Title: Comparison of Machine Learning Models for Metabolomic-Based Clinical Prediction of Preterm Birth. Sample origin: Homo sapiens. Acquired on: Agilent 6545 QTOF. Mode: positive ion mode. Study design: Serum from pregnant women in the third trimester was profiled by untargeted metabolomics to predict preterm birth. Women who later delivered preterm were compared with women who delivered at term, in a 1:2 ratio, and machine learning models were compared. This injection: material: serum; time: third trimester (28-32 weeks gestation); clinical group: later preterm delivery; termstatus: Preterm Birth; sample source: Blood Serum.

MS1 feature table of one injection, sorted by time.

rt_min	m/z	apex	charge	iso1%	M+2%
8.78	621.416	9.9e2	1	33	-
8.78	381.234	9.2e2	-	-	-
8.79	329.229	1.7e3	1	21	-
8.80	351.215	7.1e2	-	-	-
8.80	195.138	4.4e2	-	-	-
8.81	224.604	9.3e2	-	-	-
8.81	739.479	5.9e2	-	-	-
8.81	167.078	4.4e2	-	-	-
8.82	369.226	1.7e3	1	25	-
8.82	431.261	4.2e2	-	-	-
8.82	295.152	4.1e2	-	-	-
8.82	283.130	1.9e3	1	15	-
8.82	695.453	1.2e3	1	31	-
8.82	468.307	4.7e2	-	-	-
8.83	453.244	9.2e2	-	-	-
8.83	505.316	6.0e2	-	-	-
8.83	269.172	5.6e2	-	-	-
8.83	143.072	4.3e2	-	-	-
8.84	163.586	1.6e3	-	-	-
8.84	331.142	5.8e2	-	-	-
8.84	483.301	5.0e2	-	-	-
8.84	777.392	7.0e2	-	-	-
8.85	160.562	1.1e3	-	-	-
8.85	412.319	2.6e3	1	30	-
8.85	233.587	1.6e3	2	22	-
8.85	339.213	1.3e3	1	25	-
8.85	172.169	1.1e3	-	-	-
8.85	181.076	6.9e2	-	-	-
8.85	432.250	4.0e2	-	-	-
8.86	254.100	1.1e3	-	-	-
8.87	564.346	4.1e2	-	-	-
8.89	651.427	1.7e3	1	31	-
8.89	323.146	9.0e2	-	-	-
8.91	157.083	1.0e3	-	-	-
8.92	325.162	2.6e3	1	16	-
8.92	335.182	1.1e3	-	-	-
8.92	347.182	4.7e2	-	-	-
8.92	359.218	1.2e3	-	-	-
8.92	251.197	6.1e2	-	-	-
8.92	319.187	5.0e2	-	-	-
8.93	607.401	2.4e3	1	32	-
8.93	271.086	1.0e3	-	-	-
8.93	244.128	7.1e2	-	-	-
8.93	363.212	5.4e2	-	-	-
8.93	285.107	5.0e2	-	-	-
8.93	351.176	4.5e2	-	-	-
8.93	305.171	4.5e2	-	-	-
8.93	267.156	4.4e2	-	-	-
8.93	501.176	4.1e2	-	-	-
8.94	411.204	1.3e3	1	22	-
8.94	140.068	9.3e2	-	-	-
8.94	569.328	4.6e2	-	-	-
8.94	299.080	1.7e3	-	-	-
8.94	327.192	1.1e3	-	-	-
8.94	238.111	9.3e2	-	-	-
8.94	197.085	8.8e2	-	-	-
8.94	243.090	4.5e2	-	-	-
8.94	289.137	4.2e2	-	-	-
8.95	331.150	1.5e3	1	23	-
8.95	278.208	1.3e3	-	-	-
8.95	297.110	7.2e2	-	-	-
8.95	90.976	6.5e2	-	-	-
8.95	285.146	6.4e2	-	-	-
8.95	365.192	5.7e2	-	-	-
8.95	203.102	5.3e2	-	-	-
8.95	357.202	5.1e2	-	-	-
8.95	341.157	5.0e2	-	-	-
8.95	314.304	4.7e2	-	-	-
8.95	293.172	4.4e2	-	-	-
8.95	284.116	4.1e2	-	-	-
8.95	343.187	4.0e2	-	-	-
8.95	497.270	1.1e3	1	29	-
8.95	345.202	8.8e2	-	-	-
8.95	380.254	7.6e2	-	-	-
8.96	319.150	6.3e2	-	-	-
8.96	353.192	6.2e2	-	-	-
8.96	297.145	2.8e3	1	16	-
8.96	235.166	2.1e3	1	14	-
8.97	622.388	4.1e2	-	-	-
8.98	209.189	2.2e3	-	-	-
8.98	191.179	8.3e2	-	-	-
8.98	261.145	4.0e2	-	-	-
8.99	227.082	9.4e2	-	-	-
8.99	119.086	8.7e2	-	-	-
9.00	234.148	1.7e3	-	-	-
9.00	520.320	6.8e2	-	-	-
9.01	285.203	7.4e2	-	-	-
9.02	564.378	7.8e2	-	-	-
9.02	295.188	5.5e2	-	-	-
9.02	498.809	5.0e2	-	-	-
9.02	187.586	4.1e2	-	-	-
9.02	805.412	1.7e3	1	48	-
9.03	253.631	1.2e3	2	41	-
9.03	490.289	9.7e2	-	-	-
9.03	520.822	4.3e2	-	-	-
9.03	186.185	2.1e3	-	-	-
9.03	498.307	1.0e3	-	-	-
9.03	569.328	6.7e2	-	-	-
9.04	393.220	1.4e3	-	-	-
9.04	204.090	5.8e2	-	-	-
9.04	379.171	4.2e2	-	-	-
9.05	369.226	2.2e3	1	22	-
9.05	224.604	1.1e3	2	26	-
9.05	497.270	9.2e2	-	-	-
9.05	542.332	5.9e2	-	-	-
9.05	176.143	2.0e3	1	14	-
9.05	287.161	7.3e2	-	-	-
9.05	310.235	4.5e2	-	-	-
9.06	212.200	4.1e2	-	-	-
9.06	476.294	1.4e3	-	-	-
9.06	331.150	1.0e3	-	-	-
9.07	247.166	1.0e3	-	-	-
9.07	239.162	8.1e2	-	-	-
9.08	122.096	8.9e2	-	-	-
9.08	224.143	6.0e2	-	-	-
9.08	238.170	5.0e2	-	-	-
9.08	190.159	1.9e3	1	17	-
9.09	476.796	7.0e2	-	-	-
9.09	121.088	5.0e2	-	-	-
9.10	198.185	4.7e2	-	-	-
9.10	90.976	4.0e2	-	-	-
9.10	219.136	4.0e2	-	-	-
9.11	578.362	4.4e2	-	-	-
9.11	241.119	4.4e2	-	-	-
9.11	514.393	4.0e2	-	-	-
9.12	454.281	1.8e3	2	49	-
9.12	335.181	9.3e2	-	-	-
9.12	274.180	1.3e3	-	-	-
9.12	307.223	7.0e2	-	-	-
9.12	473.145	4.9e2	-	-	-
9.12	333.166	4.1e2	-	-	-
9.13	197.594	4.9e2	-	-	-
9.13	323.158	7.7e2	-	-	-
9.13	279.192	4.5e2	-	-	-
9.14	556.349	5.3e2	-	-	-
9.16	429.790	5.6e2	-	-	-
9.16	494.322	4.5e2	-	-	-
9.16	303.192	1.3e3	-	-	-
9.16	278.639	6.4e2	-	-	-
9.16	275.161	5.9e2	-	-	-
9.16	540.304	5.8e2	-	-	-
9.17	432.268	1.9e3	2	49	-
9.17	518.323	1.9e3	-	-	-
9.17	423.234	1.2e3	-	-	-
9.17	425.213	9.8e2	-	-	-
9.17	255.156	4.0e2	-	-	-
9.19	534.335	4.4e2	-	-	-
9.19	495.189	6.7e2	-	-	-
9.19	279.155	5.3e2	-	-	-
9.20	72.937	4.0e2	-	-	-
9.21	365.171	1.5e3	-	-	-
9.21	564.305	1.1e3	1	26	-
9.21	290.638	1.1e3	-	-	-
9.21	324.140	8.7e2	-	-	-
9.21	615.380	4.3e2	2	78	-
9.22	242.117	1.2e3	2	29	-
9.22	445.278	9.9e2	1	31	-
9.22	191.179	7.4e2	-	-	-
9.22	235.166	2.0e3	-	-	-
9.22	427.268	5.4e2	-	-	-
9.22	332.278	4.7e2	-	-	-
9.22	319.187	4.3e2	-	-	-
9.22	407.777	4.3e2	-	-	-
9.23	410.255	2.2e3	-	-	-
9.23	476.325	8.2e2	-	-	-
9.23	797.521	6.6e2	-	-	-
9.23	249.145	4.7e2	-	-	-
9.25	306.263	2.7e3	1	21	-
9.25	511.286	5.8e2	-	-	-
9.26	397.254	1.8e3	1	21	18
9.26	410.757	1.0e3	-	-	-
9.26	293.171	4.3e2	-	-	-
9.27	439.229	2.4e3	1	23	-
9.27	227.200	7.8e2	-	-	-
9.27	593.366	6.4e2	2	54	-
9.27	92.006	5.2e2	-	-	-
9.28	186.185	1.9e3	-	-	-
9.28	208.167	4.5e2	-	-	-
9.28	445.198	4.2e2	-	-	-
9.29	753.495	1.2e3	1	41	-
9.29	317.171	5.4e2	-	-	-
9.29	363.177	4.4e2	-	-	-
9.29	313.201	4.1e2	-	-	-
9.30	388.242	1.8e3	-	-	-
9.30	571.354	8.7e2	2	69	-
9.30	279.098	8.2e2	-	-	-
9.30	330.225	4.6e2	-	-	-
9.30	239.162	4.2e2	-	-	-
9.31	381.259	1.8e3	1	19	-
9.31	295.189	8.7e2	-	-	-
9.31	305.208	6.2e2	-	-	-
9.31	199.168	4.3e2	-	-	-
9.31	351.156	4.3e2	-	-	-
9.33	679.458	5.4e2	-	-	-
9.34	388.744	7.3e2	-	-	-
9.34	431.296	2.3e3	1	24	-
9.34	383.166	4.2e2	-	-	-
9.34	314.341	4.0e2	-	-	-
9.35	266.638	1.2e3	2	31	-
9.35	516.304	1.1e3	1	25	-
9.36	709.469	2.2e3	1	35	-
9.36	549.341	1.3e3	2	57	-
9.37	365.171	1.3e3	1	24	-
9.37	326.196	1.2e3	-	-	-
9.38	527.328	1.8e3	1	21	-
9.38	354.227	7.3e2	-	-	-
9.38	336.164	6.8e2	-	-	-
9.38	511.285	6.1e2	-	-	-
9.38	415.210	5.5e2	-	-	-
9.38	357.277	5.0e2	-	-	-
9.38	353.228	4.1e2	-	-	-
9.39	221.151	4.6e2	-	-	-
9.39	527.830	9.7e2	-	-	-
9.40	329.207	1.5e3	1	22	-
9.40	366.229	6.3e2	-	-	-
9.41	524.850	4.9e2	2	60	-
9.42	349.197	2.1e3	1	23	-
9.43	439.229	1.4e3	-	-	-
9.43	291.156	7.9e2	-	-	-
9.43	186.185	6.2e2	-	-	-
9.43	309.204	4.3e2	-	-	-
9.44	305.208	5.1e2	-	-	-
9.44	418.305	4.1e2	-	-	-
9.44	502.838	5.6e2	-	-	-
9.44	276.195	4.0e2	-	-	-
9.45	505.817	1.2e3	-	-	-
9.45	485.145	7.5e2	-	-	-
9.45	478.291	5.5e2	-	-	-
9.46	367.208	7.0e2	-	-	-
9.46	265.108	4.8e2	-	-	-
9.47	506.318	5.9e2	-	-	-
9.47	325.176	5.0e2	-	-	-
9.47	78.999	4.1e2	-	-	-
9.48	513.244	1.4e3	1	21	-
9.48	505.315	2.0e3	-	-	-
9.48	201.976	5.5e2	-	-	-
9.49	337.103	1.9e3	1	17	-
9.51	481.326	5.0e2	-	-	-
9.51	387.270	4.2e2	-	-	-
9.52	483.302	2.7e3	2	47	-
9.52	317.171	1.3e3	-	-	-
9.52	249.182	1.0e3	-	-	-
9.52	359.218	9.3e2	-	-	-
9.52	239.127	5.0e2	-	-	-
9.52	502.291	4.7e2	-	-	-
9.52	348.130	4.1e2	-	-	-
9.52	346.132	6.3e2	-	-	-
9.52	311.197	4.5e2	-	-	-
9.53	341.207	1.2e3	1	25	-
9.53	233.150	1.1e3	-	-	-
9.53	480.825	7.7e2	-	-	-
9.53	368.114	5.5e2	-	-	-
9.54	622.419	1.1e3	-	-	-
9.54	259.166	9.3e2	-	-	-
9.54	288.633	5.4e2	-	-	-
9.54	484.305	4.8e2	-	-	-
9.54	305.171	4.7e2	-	-	-
9.54	644.401	4.6e2	-	-	-
9.55	478.320	1.0e3	1	39	-
9.55	283.187	5.6e2	-	-	-
9.55	472.311	5.5e2	-	-	-
9.55	461.791	1.5e3	-	-	-
9.55	200.201	7.4e2	-	-	-
9.56	357.278	9.1e2	-	-	-
9.56	260.638	5.1e2	-	-	-
9.57	482.322	1.5e3	-	-	-
9.58	438.204	7.0e2	-	-	-
9.58	450.298	5.8e2	-	-	-
9.58	504.304	5.8e2	-	-	-
9.59	566.320	1.0e3	1	28	-
9.59	622.389	7.9e2	2	59	-
9.59	291.646	1.3e3	2	36	-
9.60	347.160	1.2e3	-	-	-
9.61	458.811	8.8e2	-	-	-
9.61	168.578	6.8e2	-	-	-
9.62	252.127	4.2e2	-	-	-
9.63	284.331	5.1e2	-	-	-
9.63	90.976	4.1e2	-	-	-
9.63	481.276	4.0e2	-	-	-
9.63	333.166	5.4e2	-	-	-
9.64	91.007	9.4e2	-	-	-
9.64	313.096	8.8e2	-	-	-
9.64	285.101	4.9e2	-	-	-
9.64	440.279	4.7e2	-	-	-
9.64	459.313	4.5e2	-	-	-
9.64	526.299	2.0e3	1	24	-
9.64	311.125	6.7e2	-	-	-
9.64	548.273	5.0e2	-	-	-
9.65	500.273	1.3e3	1	30	-
9.65	335.217	6.8e2	-	-	-
9.65	317.171	6.2e2	-	-	-
9.65	282.623	4.4e2	-	-	-
9.65	258.623	1.0e3	2	48	-
9.65	436.799	8.1e2	-	-	-
9.66	271.135	4.1e2	-	-	-
9.67	428.285	4.3e2	-	-	-
9.68	600.375	1.0e3	2	77	-
9.68	270.623	9.8e2	-	-	-
9.68	524.272	8.7e2	-	-	-
9.68	572.434	5.5e2	-	-	-
9.68	578.363	1.4e3	-	-	-
9.69	411.197	4.1e2	-	-	-
9.70	294.206	1.8e3	1	21	-
9.70	303.646	7.2e2	-	-	-
9.70	92.006	4.0e2	-	-	-
9.71	578.864	9.2e2	-	-	-
9.71	853.529	6.9e2	-	-	-
9.71	619.255	6.3e2	-	-	-
9.71	546.795	5.0e2	-	-	-
9.71	549.297	4.8e2	-	-	-
9.71	437.300	4.3e2	-	-	-
9.71	621.280	9.2e2	1	34	-
9.71	548.298	7.6e2	2	52	-
9.71	271.657	6.7e2	-	-	-
9.71	855.562	6.5e2	-	-	-
9.71	642.245	5.4e2	-	-	-
9.72	627.297	2.8e3	1	31	-
9.72	610.307	2.7e3	1	27	-
9.72	607.401	6.9e2	-	-	-
9.72	281.644	5.6e2	-	-	-
9.72	812.539	4.3e2	-	-	-
9.72	844.474	4.3e2	2	93	-
9.72	678.294	4.1e2	-	-	-
9.72	604.290	1.3e3	1	33	-
9.72	287.130	1.2e3	1	29	-
9.72	289.631	1.1e3	2	34	-
9.72	801.986	1.1e3	2	74	-
9.72	558.292	6.6e2	-	-	-
9.72	547.296	4.5e2	-	-	-
9.72	798.977	4.3e2	2	87	-
9.72	325.670	4.2e2	-	-	-
9.73	551.312	1.3e3	2	66	-
9.73	287.632	1.3e3	2	28	-
9.73	550.301	5.4e2	2	67	-
9.73	265.143	4.4e2	-	-	-
9.73	559.295	4.3e2	-	-	-
9.74	563.374	1.1e3	-	-	-
9.74	813.985	6.4e2	2	79	-
9.74	811.537	1.3e3	-	-	-
9.74	341.207	7.3e2	-	-	-
9.74	305.135	4.8e2	-	-	-
9.75	300.633	6.0e2	-	-	-
9.75	651.296	4.8e2	-	-	-
9.75	634.306	4.8e2	-	-	-
9.75	454.247	6.7e2	-	-	-
9.76	475.322	2.6e3	1	28	-
9.76	519.348	1.7e3	-	-	-
9.76	140.068	2.2e3	-	-	-
9.76	470.367	5.0e2	-	-	-
9.76	575.885	4.6e2	-	-	-
9.76	426.341	4.5e2	-	-	-
9.77	414.785	6.7e2	-	-	-
9.77	236.221	6.3e2	-	-	-
9.78	556.349	1.9e3	-	-	-
9.78	219.195	1.3e3	-	-	-
9.79	417.764	1.1e3	-	-	-
9.79	314.341	6.3e2	-	-	-
9.80	556.851	1.1e3	2	46	-
9.81	363.177	7.0e2	-	-	-
9.81	454.291	1.0e3	-	-	-
9.81	249.182	8.6e2	-	-	-
9.81	149.023	5.6e2	-	-	-
9.81	251.126	4.0e2	-	-	-
9.82	767.511	1.8e3	1	39	-
9.82	534.366	9.8e2	-	-	-
9.82	553.871	6.4e2	2	59	-
9.82	532.360	4.2e2	-	-	-
9.83	347.181	1.4e3	-	-	-
9.83	179.588	5.0e2	-	-	-
9.84	534.838	1.4e3	-	-	-
9.84	415.169	4.6e2	-	-	-
9.84	437.192	8.7e2	-	-	-
9.84	223.103	4.7e2	-	-	-
9.85	202.591	1.4e3	2	20	-
9.85	391.163	1.1e3	-	-	-
9.85	534.337	2.9e3	-	-	-
9.85	379.207	1.4e3	-	-	-
9.85	263.198	5.0e2	-	-	-
9.85	105.953	4.0e2	-	-	-
9.86	395.250	2.6e3	2	42	-
9.86	311.197	9.8e2	-	-	-
9.86	107.966	8.0e2	-	-	-
9.86	295.165	4.4e2	-	-	-
9.86	531.858	7.5e2	-	-	-
9.87	535.339	7.0e2	-	-	-
9.87	92.503	5.8e2	-	-	-
9.89	271.188	1.2e3	-	-	-
9.90	501.332	5.3e2	-	-	-
9.90	673.422	4.6e2	-	-	-
9.90	339.213	2.3e3	1	18	-
9.90	434.224	1.1e3	-	-	-
9.91	381.223	5.1e2	-	-	-
9.92	651.409	6.5e2	-	-	-
9.92	78.999	4.0e2	-	-	-
9.92	490.339	4.9e2	-	-	-
9.92	297.146	4.6e2	-	-	-
9.93	373.236	8.0e2	-	-	-
9.93	510.347	5.3e2	-	-	-
9.93	365.191	5.1e2	-	-	-
9.93	317.207	4.4e2	-	-	-
